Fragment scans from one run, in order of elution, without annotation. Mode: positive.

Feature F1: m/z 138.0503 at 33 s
(82.042 20);(83.028 5);(92.028 5);(94.042 34);(110.037 100);(111.035 3);(112.052 2);(119.037 50);(120.020 3);(120.042 4);(128.047 6);(138.051 19)

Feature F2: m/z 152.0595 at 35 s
(81.009 23);(93.013 30);(105.006 21);(110.039 100);(123.022 8);(128.047 29);(135.038 56);(139.125 19)

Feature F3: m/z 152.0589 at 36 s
(86.994 21);(105.007 39);(110.037 93);(113.967 26);(123.015 25);(128.020 19);(128.049 44);(135.034 67);(137.048 16);(141.014 24);(145.949 27);(152.059 100)

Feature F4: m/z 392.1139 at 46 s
(76.022 54);(81.075 19);(84.048 100);(110.039 14);(116.020 25);(132.080 19);(137.046 44);(138.033 19);(142.035 53);(142.096 18);(149.024 14);(153.045 17);(162.025 14);(179.050 22);(195.077 15);(233.062 46);(239.020 16);(245.060 40);(268.884 14);(272.861 14);(390.094 15);(392.117 25)

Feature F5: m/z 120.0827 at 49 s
(77.040 2);(81.036 3);(91.058 24);(93.071 5);(95.049 8);(96.999 5);(103.032 3);(103.056 100);(105.046 11);(106.049 5);(118.071 2);(120.083 61)

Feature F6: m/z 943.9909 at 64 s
(104.111 8);(131.038 10);(137.048 13);(264.002 11);(302.076 14);(402.015 6);(421.384 12);(452.145 7);(464.837 5);(482.915 7);(500.947 8);(603.713 14);(658.638 6);(686.569 8);(755.855 8);(764.878 5);(779.809 7);(784.790 9);(881.657 6);(901.878 13);(944.003 100)

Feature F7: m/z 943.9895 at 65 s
(171.043 13);(258.984 9);(394.751 7);(403.029 5);(438.084 15);(446.793 8);(448.995 9);(455.955 10);(498.832 5);(548.941 7);(554.928 7);(590.783 11);(630.480 15);(635.032 16);(671.010 7);(689.553 15);(694.008 13);(717.974 9);(746.933 11);(816.580 9);(817.687 9);(943.990 100)

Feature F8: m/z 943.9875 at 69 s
(229.980 11);(330.063 15);(331.936 14);(346.987 10);(449.205 14);(518.975 10);(561.902 15);(570.005 10);(578.844 11);(585.999 13);(595.718 11);(642.626 9);(688.040 19);(710.471 12);(729.939 15);(768.063 12);(813.664 6);(831.111 13);(923.032 10);(943.987 100)

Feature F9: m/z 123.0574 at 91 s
(78.036 5);(80.051 67);(96.045 16);(106.031 3);(123.058 100)

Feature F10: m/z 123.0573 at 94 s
(78.035 9);(79.890 3);(80.052 100);(84.017 2);(96.048 17);(106.031 4);(123.057 75)

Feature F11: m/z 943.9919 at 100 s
(111.049 14);(134.023 16);(282.965 10);(292.039 16);(368.965 13);(442.473 9);(478.738 9);(511.879 10);(568.978 14);(741.581 15);(776.038 10);(781.739 10);(781.830 9);(856.024 6);(876.781 6);(943.988 100)

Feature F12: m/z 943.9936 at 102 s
(436.331 15);(438.313 11);(471.938 7);(479.722 7);(482.920 7);(539.980 8);(568.732 9);(574.782 18);(599.948 9);(808.695 10);(943.991 100)

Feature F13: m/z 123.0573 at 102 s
(78.034 16);(80.052 83);(96.046 18);(106.026 2);(123.058 100)

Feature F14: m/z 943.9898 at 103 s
(136.060 6);(195.060 5);(242.955 15);(283.906 9);(321.932 7);(347.844 10);(431.394 8);(435.176 4);(486.813 7);(509.884 7);(565.966 9);(576.758 6);(584.692 7);(622.079 7);(651.480 6);(667.370 5);(702.965 9);(771.920 8);(786.195 5);(800.429 6);(803.944 4);(943.989 100)

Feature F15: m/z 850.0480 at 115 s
(132.998 4);(175.990 10);(183.951 4);(185.950 5);(212.921 7);(243.943 9);(245.939 6);(246.922 10);(306.935 4);(319.933 10);(324.936 7);(441.995 6);(523.967 4);(541.902 4);(544.960 5);(561.858 6);(563.976 4);(676.000 11);(679.851 4);(789.996 5);(808.000 100);(809.008 10)

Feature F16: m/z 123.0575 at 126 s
(78.037 13);(80.052 86);(96.045 20);(123.057 100)

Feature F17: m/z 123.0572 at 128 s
(78.035 5);(80.052 52);(81.052 6);(96.045 22);(123.058 100)

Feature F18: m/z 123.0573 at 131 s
(80.052 48);(96.046 13);(106.023 3);(121.040 2);(123.057 100)

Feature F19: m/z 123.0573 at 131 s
(80.052 42);(96.046 11);(105.046 4);(106.030 3);(123.057 100)

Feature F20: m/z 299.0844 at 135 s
(82.067 3);(83.984 2);(84.084 6);(97.030 11);(109.067 2);(110.068 3);(113.078 2);(119.037 18);(120.039 2);(136.064 100);(137.045 4);(137.065 4);(146.085 2);(150.069 3);(165.117 3);(174.003 2);(211.072 2)

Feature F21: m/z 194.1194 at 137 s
(75.027 7);(88.022 7);(89.041 7);(91.058 8);(102.066 9);(105.073 8);(107.051 64);(108.050 5);(120.085 7);(122.036 8);(131.063 5);(134.999 7);(135.047 100);(136.065 6);(141.027 7);(149.064 6);(150.101 9);(152.025 13);(175.087 10);(194.120 59)

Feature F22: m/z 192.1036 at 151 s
(91.057 47);(105.074 16);(107.053 16);(107.076 15);(108.083 60);(109.065 17);(115.054 5);(119.050 13);(120.053 17);(131.088 17);(137.069 17);(148.111 10);(149.081 11);(150.087 17);(161.049 15);(163.075 12);(164.074 13);(166.120 11);(171.052 14);(178.077 13);(192.105 100)

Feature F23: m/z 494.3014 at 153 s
(76.023 13);(80.054 10);(84.047 23);(84.084 10);(85.042 11);(87.046 22);(89.062 100);(95.088 11);(116.018 10);(130.051 17);(133.088 21);(162.021 8);(177.113 20);(184.078 13);(221.143 25);(261.130 15);(271.112 9);(277.094 8);(327.204 9);(349.125 7);(491.268 10);(491.794 10)

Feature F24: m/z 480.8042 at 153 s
(81.072 11);(83.050 18);(84.047 34);(85.048 11);(89.062 100);(91.054 28);(97.032 11);(97.070 11);(105.072 11);(116.016 10);(130.051 18);(133.089 27);(145.068 10);(153.093 10);(184.075 35);(228.116 15);(233.059 11);(246.119 11);(349.180 10);(478.193 12);(479.227 16);(479.286 13)

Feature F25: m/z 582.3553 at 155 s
(79.057 3);(80.056 4);(87.046 18);(89.062 100);(90.065 6);(107.073 5);(111.078 3);(115.078 4);(124.084 3);(133.088 26);(134.092 4);(144.079 4);(177.114 14);(184.075 4);(199.127 3);(221.141 3);(265.165 5);(353.221 3);(571.327 4);(579.314 10);(579.846 5);(580.321 3)

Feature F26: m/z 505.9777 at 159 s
(80.058 7);(87.022 3);(87.046 31);(89.062 100);(90.067 7);(91.025 3);(92.016 3);(102.069 3);(107.072 5);(117.093 3);(124.082 7);(133.088 28);(137.011 3);(174.072 3);(175.097 4);(177.114 16);(181.040 5);(199.128 4);(221.139 9);(251.081 6);(265.167 4);(309.196 4)

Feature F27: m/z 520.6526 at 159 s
(78.020 2);(80.057 10);(87.047 35);(89.063 100);(90.065 6);(91.023 3);(91.065 3);(100.030 2);(107.074 6);(113.062 4);(115.077 8);(123.035 2);(133.089 23);(139.054 4);(146.097 3);(177.114 26);(181.038 3);(199.131 4);(221.139 9);(251.081 2);(265.166 6);(415.263 2)

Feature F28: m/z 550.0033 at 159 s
(80.057 7);(82.020 2);(86.099 2);(87.046 34);(89.062 100);(90.064 4);(104.109 3);(107.070 3);(115.077 3);(123.054 3);(124.084 4);(125.002 5);(131.071 3);(133.088 26);(155.101 2);(163.031 3);(177.115 29);(184.075 9);(199.128 8);(207.057 3);(221.141 8);(265.165 4)

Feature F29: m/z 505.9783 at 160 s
(80.057 10);(87.022 3);(87.047 23);(89.062 100);(90.064 4);(91.029 3);(95.049 4);(107.074 5);(113.062 4);(124.082 4);(131.072 3);(133.089 19);(134.089 3);(139.054 4);(177.115 31);(178.119 3);(181.039 3);(207.057 7);(221.142 7);(243.156 3);(265.163 8);(309.192 3)

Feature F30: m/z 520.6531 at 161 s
(80.059 5);(87.046 25);(89.062 100);(90.063 8);(91.024 3);(102.072 4);(107.073 8);(121.037 4);(124.084 6);(125.001 7);(133.088 23);(134.092 4);(138.031 3);(174.078 5);(177.116 18);(179.001 5);(184.077 4);(219.120 3);(221.141 9);(251.080 4);(265.161 4);(437.246 3)

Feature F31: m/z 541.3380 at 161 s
(84.046 6);(84.084 6);(86.097 7);(87.046 26);(88.051 9);(89.062 100);(90.067 8);(91.057 8);(97.099 6);(107.072 6);(108.046 7);(110.067 6);(124.084 16);(133.089 7);(139.114 6);(152.063 7);(174.074 8);(177.112 8);(181.039 9);(221.141 7);(265.168 8);(437.235 6)

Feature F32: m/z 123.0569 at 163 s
(80.052 100);(106.029 11);(123.057 99)

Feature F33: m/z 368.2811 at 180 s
(79.058 8);(81.071 19);(83.051 12);(84.084 14);(85.031 100);(95.083 8);(99.081 8);(109.103 18);(123.087 7);(144.105 8);(147.090 7);(161.046 10);(167.073 9);(171.067 7);(175.076 7);(199.969 8);(230.141 9);(241.137 7);(253.258 9);(303.158 8);(307.188 13);(368.286 55)

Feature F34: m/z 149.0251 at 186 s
(79.058 11);(93.035 34);(100.040 12);(111.048 7);(112.046 3);(121.032 44);(121.037 54);(149.027 100)

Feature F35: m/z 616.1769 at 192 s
(84.083 6);(86.097 4);(120.084 9);(468.097 4);(468.129 3);(481.130 3);(482.124 4);(483.127 14);(484.133 6);(495.152 3);(496.158 8);(497.148 43);(498.151 100);(499.151 29);(500.152 6);(555.167 8);(556.171 4);(557.164 69);(558.169 27);(559.173 4);(614.188 3);(616.178 78)

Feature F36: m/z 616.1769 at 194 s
(184.073 2);(469.110 2);(482.118 4);(483.127 14);(484.135 6);(485.136 2);(495.149 2);(496.151 9);(497.143 40);(498.150 100);(499.154 37);(500.156 7);(555.169 5);(557.164 63);(558.169 22);(559.169 5);(614.179 3);(616.179 54)

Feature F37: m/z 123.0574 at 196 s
(78.037 5);(79.044 3);(80.052 100);(86.015 3);(96.044 30);(105.044 3);(106.033 9);(123.056 92)

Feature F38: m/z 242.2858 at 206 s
(81.073 6);(85.106 6);(94.070 5);(97.067 7);(103.056 6);(122.995 6);(124.122 4);(134.956 4);(146.073 6);(167.014 4);(168.055 5);(183.091 5);(205.003 4);(242.289 100)

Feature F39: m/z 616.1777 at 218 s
(86.098 12);(125.003 8);(184.078 43);(185.078 5);(317.209 15);(318.214 15);(319.214 6);(320.227 5);(320.259 17);(482.124 9);(483.124 15);(484.135 9);(497.144 46);(498.151 100);(499.154 33);(500.154 8);(555.173 10);(556.161 8);(557.165 95);(558.166 25);(614.358 6);(616.180 66)

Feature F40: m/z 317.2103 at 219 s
(83.052 9);(84.081 6);(91.056 5);(115.055 8);(116.064 9);(119.088 6);(131.088 7);(133.970 6);(147.046 7);(149.101 6);(161.066 7);(201.001 6);(205.086 6);(217.153 5);(222.050 8);(236.106 5);(241.008 6);(256.006 6);(256.127 10);(266.259 10);(283.107 7);(317.210 100)

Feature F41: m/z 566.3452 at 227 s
(81.074 10);(82.071 5);(85.031 77);(86.099 24);(87.011 5);(95.088 6);(97.070 11);(98.986 6);(110.062 9);(121.104 6);(123.059 5);(125.002 7);(128.075 8);(159.063 6);(160.070 8);(184.075 21);(310.316 19);(341.299 5);(425.327 100);(426.337 25);(427.332 8);(563.337 5)

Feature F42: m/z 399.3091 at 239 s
(83.085 9);(85.029 11);(86.094 13);(146.993 5);(147.116 5);(215.112 6);(236.034 7);(263.200 5);(285.083 6);(324.321 5);(397.267 8);(399.309 100)

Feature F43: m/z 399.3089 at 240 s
(79.056 9);(86.100 8);(105.074 6);(105.983 7);(109.102 9);(119.051 8);(123.058 8);(125.007 15);(129.020 8);(143.001 6);(143.984 8);(159.114 7);(171.000 9);(184.078 12);(195.104 7);(202.054 7);(210.099 8);(238.138 12);(311.292 6);(312.811 8);(339.219 11);(399.310 100)

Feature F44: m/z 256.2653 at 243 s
(81.072 8);(83.088 10);(88.081 18);(92.947 6);(94.030 4);(97.071 9);(98.988 5);(102.093 6);(115.963 6);(116.969 6);(121.104 14);(130.125 7);(133.064 5);(143.015 6);(151.044 8);(172.130 10);(176.984 6);(228.887 5);(240.121 4);(256.269 100)

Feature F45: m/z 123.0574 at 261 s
(80.051 46);(81.056 7);(96.047 15);(123.058 100)

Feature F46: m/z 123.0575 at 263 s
(80.052 33);(81.057 6);(81.071 7);(96.048 5);(123.057 100)

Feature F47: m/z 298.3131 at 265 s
(83.087 14);(84.081 15);(91.053 13);(102.095 9);(129.067 9);(131.062 10);(150.129 11);(183.101 15);(208.113 14);(256.269 15);(298.315 100)

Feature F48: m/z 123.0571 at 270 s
(78.038 9);(80.050 41);(83.062 4);(96.042 5);(123.057 100)

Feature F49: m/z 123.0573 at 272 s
(78.039 10);(80.052 51);(81.053 8);(105.039 4);(123.057 100)

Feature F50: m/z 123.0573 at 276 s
(80.052 100);(96.042 11);(106.030 6);(123.056 64)

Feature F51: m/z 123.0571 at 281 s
(78.035 11);(80.051 47);(81.058 8);(96.048 7);(123.057 100)

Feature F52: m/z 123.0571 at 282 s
(80.051 31);(81.055 9);(83.066 13);(123.055 100)

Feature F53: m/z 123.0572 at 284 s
(80.051 57);(81.054 5);(83.064 9);(96.048 19);(123.057 100)

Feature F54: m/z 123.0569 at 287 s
(80.052 100);(96.047 22);(123.057 58)

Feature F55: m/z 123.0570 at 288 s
(80.053 65);(83.062 11);(96.048 9);(100.948 9);(123.057 100)

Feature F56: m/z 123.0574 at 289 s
(80.051 57);(83.064 18);(96.045 7);(106.028 6);(123.058 100)

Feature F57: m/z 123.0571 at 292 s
(80.053 47);(83.060 12);(96.046 21);(105.045 8);(105.072 7);(106.069 9);(107.061 7);(123.057 100)

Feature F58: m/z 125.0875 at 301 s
(80.050 59);(81.059 31);(83.062 76);(84.044 29);(84.083 29);(107.062 32);(116.976 24);(125.086 100)

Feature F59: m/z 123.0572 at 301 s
(80.051 15);(82.066 7);(83.063 6);(96.047 12);(123.059 100)

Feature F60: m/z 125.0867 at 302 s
(83.063 72);(84.067 17);(92.950 21);(107.064 24);(118.996 29);(125.089 100)

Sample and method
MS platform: maXis
Run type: pooled QC
Study: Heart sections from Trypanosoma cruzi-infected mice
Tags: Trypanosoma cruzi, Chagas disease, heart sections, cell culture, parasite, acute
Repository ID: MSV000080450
